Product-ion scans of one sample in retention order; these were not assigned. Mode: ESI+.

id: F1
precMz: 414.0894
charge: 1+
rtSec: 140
#m/z	intensidad
349.0252	48
367.0357	100
369.0312	24
END

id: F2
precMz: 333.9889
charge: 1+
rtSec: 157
#m/z	intensidad
146.0602	5
217.1273	3
253.9557	4
289.0083	100
294.9423	6
299.9991	4
301.0074	5
307.0197	21
321.0005	13
333.9882	61
END

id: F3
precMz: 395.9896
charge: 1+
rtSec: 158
#m/z	intensidad
115.0360	3
150.1495	3
289.0086	100
300.0017	5
307.0185	14
320.9990	19
333.9888	50
END

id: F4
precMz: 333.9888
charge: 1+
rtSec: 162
#m/z	intensidad
172.2250	4
274.9945	3
288.9764	5
289.0085	100
300.0022	5
301.0071	6
307.0195	15
320.9987	17
329.7003	3
333.9889	64
END

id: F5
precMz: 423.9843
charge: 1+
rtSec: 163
#m/z	intensidad
289.0085	100
293.0039	5
307.0190	15
320.9975	12
333.9885	68
395.9891	5
END

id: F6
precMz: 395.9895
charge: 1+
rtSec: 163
#m/z	intensidad
146.0601	3
203.1562	4
288.9762	5
289.0086	100
300.0000	4
307.0187	17
320.9979	11
333.9882	51
END

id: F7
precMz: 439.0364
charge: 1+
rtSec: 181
#m/z	intensidad
190.0320	22
268.0224	3
326.0431	3
351.0364	7
369.0480	20
403.0153	3
405.0495	2
420.9683	2
421.0255	57
439.0353	100
END

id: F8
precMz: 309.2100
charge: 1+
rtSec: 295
#m/z	intensidad
151.0749	4
163.0754	4
165.0909	6
181.0858	55
189.0908	4
193.1220	18
207.1017	3
223.1329	14
251.1639	100
252.1717	43
263.2005	12
291.1944	5
END

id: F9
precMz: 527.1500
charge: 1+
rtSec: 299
#m/z	intensidad
165.9434	5
167.0852	5
215.7827	5
250.0058	10
276.9925	19
335.6573	5
463.0943	10
495.1231	100
527.1478	52
END

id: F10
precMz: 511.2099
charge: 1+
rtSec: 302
#m/z	intensidad
129.0697	5
135.0439	4
155.0854	4
157.0642	5
167.0859	4
173.0957	20
177.0906	22
181.1013	4
185.0957	4
195.1164	15
197.0956	7
217.0428	100
223.1122	10
241.1199	4
250.0060	18
253.1800	5
261.1834	34
263.1631	11
279.1404	38
480.1670	32
493.1082	5
511.2083	64
END

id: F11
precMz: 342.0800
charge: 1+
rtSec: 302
#m/z	intensidad
126.0368	3
128.0328	2
158.0631	3
159.0669	3
160.0425	27
161.0462	20
162.0377	25
163.0415	17
181.0509	2
182.0432	3
183.0464	3
186.0581	30
187.0614	37
188.0530	32
189.0566	30
190.0318	19
191.0351	36
192.0266	18
193.0307	29
223.0446	2
225.0023	2
342.0821	100
END

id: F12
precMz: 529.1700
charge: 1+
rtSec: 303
#m/z	intensidad
250.0056	31
276.9922	26
488.1360	3
497.1382	100
529.1628	37
END

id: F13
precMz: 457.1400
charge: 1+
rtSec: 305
#m/z	intensidad
123.0439	12
137.0597	2
207.1377	4
248.9975	1
250.0055	10
251.0133	1
373.0500	1
457.1438	100
END

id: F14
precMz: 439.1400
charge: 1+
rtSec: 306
#m/z	intensidad
85.8731	3
129.0694	5
143.0852	7
171.0808	12
229.0526	13
236.9982	5
248.9980	18
250.0062	25
263.0141	6
337.0294	45
338.0353	20
351.0433	7
393.0911	5
397.4680	4
403.0760	39
407.0701	36
421.1246	100
END

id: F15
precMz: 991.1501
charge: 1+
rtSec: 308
#m/z	intensidad
311.9617	12
313.9771	12
324.9939	18
343.0050	55
420.0172	5
438.0315	38
452.0049	6
522.1239	33
561.1712	46
604.1672	3
605.1615	100
912.7031	3
END

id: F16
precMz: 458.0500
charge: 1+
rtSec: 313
#m/z	intensidad
120.0443	3
178.0318	4
190.0318	19
208.0417	5
248.9976	13
264.9925	48
271.0083	14
280.0157	24
390.0463	4
426.0222	100
458.0487	15
END

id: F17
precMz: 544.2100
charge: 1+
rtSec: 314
#m/z	intensidad
85.1012	6
113.0958	5
129.0700	5
155.0853	5
180.1380	46
181.1008	8
185.0958	8
197.0953	11
205.1008	5
223.1106	5
238.2160	18
250.2160	84
251.0132	100
263.0132	34
276.2062	20
277.1795	6
307.0027	7
308.2330	27
315.1734	6
343.1682	5
361.1797	7
500.2223	44
END

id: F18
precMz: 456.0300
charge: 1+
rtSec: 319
#m/z	intensidad
206.0267	68
251.0131	21
318.9853	19
438.0222	100
456.0326	20
END

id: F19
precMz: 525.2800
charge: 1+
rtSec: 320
#m/z	intensidad
100.0214	100
175.0864	37
180.0477	11
190.0319	26
221.0742	30
223.1117	5
279.0614	34
423.2149	4
END

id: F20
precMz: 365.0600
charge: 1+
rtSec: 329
#m/z	intensidad
129.1021	2
289.0517	11
305.1754	2
324.0210	55
350.0367	4
365.0605	100
END

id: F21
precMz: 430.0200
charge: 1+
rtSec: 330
#m/z	intensidad
190.0318	46
245.1535	3
279.0080	8
292.9694	5
310.9798	17
398.1780	31
412.0067	100
END

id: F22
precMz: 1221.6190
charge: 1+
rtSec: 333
#m/z	intensidad
190.0315	13
201.0906	6
272.1761	10
341.2589	37
375.2462	100
424.1935	100
END

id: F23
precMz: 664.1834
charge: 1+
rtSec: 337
#m/z	intensidad
178.0350	8
266.0182	7
301.1682	5
412.0103	8
458.8514	6
471.1354	6
486.1602	23
542.1288	8
578.1026	38
610.1973	41
620.3805	5
628.1466	6
646.1683	100
664.1790	31
END

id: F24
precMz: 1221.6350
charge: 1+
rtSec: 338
#m/z	intensidad
190.0319	13
201.0909	7
341.2578	28
375.2457	100
424.1935	85
END

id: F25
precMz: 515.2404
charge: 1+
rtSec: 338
#m/z	intensidad
100.0215	4
175.0864	100
187.0862	9
190.0318	79
221.0741	77
221.1537	4
261.1841	4
483.1591	4
END

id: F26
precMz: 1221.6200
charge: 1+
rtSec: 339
#m/z	intensidad
137.0053	3
190.0324	15
201.0908	3
272.1775	9
288.1958	4
341.2585	40
375.2460	100
424.1931	88
END

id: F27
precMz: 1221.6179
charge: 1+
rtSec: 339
#m/z	intensidad
79.8724	3
190.0319	21
201.0910	5
272.1774	10
341.2584	53
375.2462	100
424.1940	99
754.2820	3
799.3495	4
1006.0993	3
END

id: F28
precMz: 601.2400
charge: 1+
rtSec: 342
#m/z	intensidad
151.0752	2
165.0899	2
179.1065	2
196.8796	2
221.1552	1
235.1693	3
263.2003	11
324.0205	11
325.0276	13
331.0964	2
339.0444	13
350.0341	2
364.7372	2
365.0609	44
601.2373	100
END

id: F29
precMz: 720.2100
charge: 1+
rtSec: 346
#m/z	intensidad
378.0458	4
412.0067	25
424.0075	4
425.0146	7
438.0223	31
494.0760	3
522.1160	8
542.1298	5
622.2272	5
640.2401	15
676.2154	100
END

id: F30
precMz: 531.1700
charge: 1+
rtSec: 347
#m/z	intensidad
238.9942	5
250.0047	6
252.0033	8
263.0134	15
265.0103	25
275.1636	6
457.1718	7
485.1569	28
487.1902	60
495.1447	5
513.1519	100
531.1644	60
END

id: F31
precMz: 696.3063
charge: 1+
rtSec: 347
#m/z	intensidad
131.0856	6
173.0958	100
175.1110	4
185.0951	3
190.0320	11
204.0470	4
230.0270	13
263.2000	5
275.1637	5
370.2200	3
372.1064	3
416.1303	19
424.1930	37
436.1934	12
442.1087	5
460.1192	17
503.4896	4
634.2933	5
END

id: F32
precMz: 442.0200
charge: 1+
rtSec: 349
#m/z	intensidad
307.9566	13
424.0075	11
426.9939	59
442.0174	100
END

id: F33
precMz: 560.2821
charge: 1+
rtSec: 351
#m/z	intensidad
178.0318	17
383.2576	47
560.2823	100
END

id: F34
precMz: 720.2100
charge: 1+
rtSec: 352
#m/z	intensidad
412.0062	34
424.0089	3
425.0114	11
430.0789	4
438.0217	32
522.1169	6
622.2256	3
640.2387	17
676.1121	5
676.2169	100
END

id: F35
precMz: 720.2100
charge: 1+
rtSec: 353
#m/z	intensidad
378.0453	3
412.0059	23
425.0157	8
438.0216	27
522.1169	12
622.2274	8
640.2390	12
676.2158	100
720.2057	7
END

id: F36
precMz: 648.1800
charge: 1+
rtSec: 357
#m/z	intensidad
167.1065	3
255.2315	5
269.2476	3
378.0443	5
412.0064	27
425.0146	4
438.0222	11
494.0819	9
496.0802	4
511.9478	2
516.6149	2
542.1252	5
594.1954	10
612.2084	20
648.1838	100
END

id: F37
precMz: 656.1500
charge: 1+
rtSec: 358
#m/z	intensidad
109.1003	3
143.0854	100
145.1008	3
155.0862	3
183.1164	4
207.1163	5
209.1319	21
225.1278	11
227.1431	24
245.1535	24
412.0067	4
449.0114	5
454.0814	4
464.0366	14
476.0382	6
488.0381	13
490.0513	16
508.0275	17
509.4557	7
518.0865	6
534.0407	17
656.1539	38
END

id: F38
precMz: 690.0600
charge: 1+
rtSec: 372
#m/z	intensidad
175.0863	22
190.0316	16
221.0740	6
434.0172	11
469.9943	100
END

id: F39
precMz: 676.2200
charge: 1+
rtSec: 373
#m/z	intensidad
97.0283	1
167.1062	2
378.0439	3
391.0529	1
412.0066	23
424.0068	2
425.0121	3
430.0770	2
438.0223	8
451.0295	3
494.0739	3
522.1144	6
542.1279	5
622.2262	5
640.2383	14
658.2094	3
676.2150	100
END

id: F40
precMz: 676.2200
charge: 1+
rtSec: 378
#m/z	intensidad
97.0282	2
167.1064	2
292.9697	1
378.0457	4
391.0542	1
412.0067	24
424.0067	3
425.0145	3
430.0770	2
438.0221	8
451.0308	2
486.1395	1
494.0735	3
522.1152	5
534.0453	1
542.1290	5
578.1648	1
622.2276	5
640.2393	15
658.2051	3
676.2155	100
END

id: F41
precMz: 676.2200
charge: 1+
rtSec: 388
#m/z	intensidad
112.9059	3
114.1043	3
129.1525	3
219.9421	3
256.2870	3
412.0049	26
438.0203	5
452.1310	3
500.2325	3
522.1129	6
572.5776	3
592.3356	4
640.2382	19
647.3813	4
651.6638	3
676.2155	100
END

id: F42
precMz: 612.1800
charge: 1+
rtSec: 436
#m/z	intensidad
91.0573	91
92.0564	6
93.0540	7
149.0447	8
167.0555	25
221.0837	8
239.0951	47
240.0955	19
241.0922	24
268.9750	7
285.0080	43
286.0094	24
287.0073	39
299.0606	39
300.0612	17
301.0598	37
355.0698	59
356.0703	45
357.0677	100
375.0775	5
417.0357	9
420.9925	17
END

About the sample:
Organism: Pseudomonas
Mass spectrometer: Q Exactive
Sample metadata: fraction: 19
Data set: Fractions Pseudomonas
Repository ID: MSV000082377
